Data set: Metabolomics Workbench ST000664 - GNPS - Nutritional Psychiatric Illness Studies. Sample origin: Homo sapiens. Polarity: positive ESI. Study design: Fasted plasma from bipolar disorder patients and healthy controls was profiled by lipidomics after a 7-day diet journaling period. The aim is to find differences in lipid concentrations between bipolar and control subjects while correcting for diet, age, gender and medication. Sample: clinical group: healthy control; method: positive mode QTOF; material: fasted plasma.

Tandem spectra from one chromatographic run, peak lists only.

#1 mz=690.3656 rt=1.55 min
```text
> {690.3677, 22}
> {496.3399, 100}
> {478.3298, 2}
> {412.0545, 3}
> {217.0199, 3}
> {184.0727, 33}
```

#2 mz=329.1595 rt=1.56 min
```text
> {329.1643, 26}
> {311.1750, 88}
> {269.1783, 23}
> {195.0329, 20}
> {186.0910, 39}
> {185.0888, 82}
> {174.9949, 100}
> {157.0052, 18}
> {139.0023, 56}
> {59.0648, 16}
```

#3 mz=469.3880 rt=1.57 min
```text
> {469.3868, 100}
> {451.3829, 9}
> {433.3654, 70}
> {415.3621, 59}
> {397.3478, 12}
> {367.3611, 9}
> {349.3472, 7}
> {349.1669, 37}
> {291.2355, 12}
> {267.1617, 5}
```

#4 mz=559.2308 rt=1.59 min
```text
> {559.2290, 14}
> {542.2087, 100}
> {524.4268, 8}
> {486.1491, 17}
> {486.1252, 10}
> {430.0862, 8}
> {353.1930, 8}
> {335.1823, 11}
> {279.1149, 14}
> {223.0515, 10}
```

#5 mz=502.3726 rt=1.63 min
```text
> {485.3463, 100}
> {443.2790, 68}
> {359.2056, 31}
> {313.2741, 8}
> {291.2343, 17}
> {247.2041, 8}
> {209.1183, 7}
> {165.0898, 10}
> {133.0858, 8}
> {100.1133, 6}
```

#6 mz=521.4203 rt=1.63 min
```text
> {521.4157, 67}
> {503.4045, 10}
> {503.3383, 34}
> {462.2536, 83}
> {461.2448, 9}
> {338.2752, 10}
> {316.2846, 9}
> {185.0775, 22}
> {184.0734, 100}
> {104.1086, 23}
```

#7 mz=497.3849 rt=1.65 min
```text
> {495.7573, 6}
> {479.3344, 50}
> {420.2602, 3}
> {314.2766, 9}
> {185.0771, 34}
> {184.0744, 100}
> {124.9999, 9}
> {105.1113, 8}
> {104.1084, 25}
> {86.0982, 5}
```

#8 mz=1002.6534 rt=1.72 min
```text
> {1002.6596, 100}
> {991.6695, 36}
> {674.3132, 4}
> {674.2874, 2}
> {616.1832, 7}
> {534.2926, 7}
> {518.3212, 18}
> {496.3409, 15}
> {459.2535, 3}
> {104.1103, 2}
```

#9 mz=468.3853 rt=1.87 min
```text
> {468.3901, 100}
> {451.3625, 76}
> {327.2899, 2}
> {301.2722, 2}
> {283.1778, 22}
> {257.2430, 3}
> {213.2199, 2}
> {177.1124, 6}
> {133.0857, 11}
> {89.0600, 8}
```

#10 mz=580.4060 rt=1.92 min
```text
> {580.4041, 19}
> {522.3552, 100}
> {504.3443, 7}
> {184.0738, 12}
> {104.1078, 2}
```

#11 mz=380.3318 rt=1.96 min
```text
> {380.3338, 16}
> {363.3113, 66}
> {338.2093, 9}
> {321.2008, 3}
> {320.1994, 100}
> {319.1954, 13}
> {251.0482, 26}
> {195.1235, 8}
> {133.0860, 3}
> {89.0613, 5}
```

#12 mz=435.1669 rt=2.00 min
```text
> {435.1673, 100}
> {379.1032, 9}
> {375.0089, 5}
> {314.9837, 19}
> {229.0012, 53}
> {195.0366, 14}
> {183.0421, 25}
> {165.0309, 16}
> {147.0214, 9}
> {117.0094, 12}
```
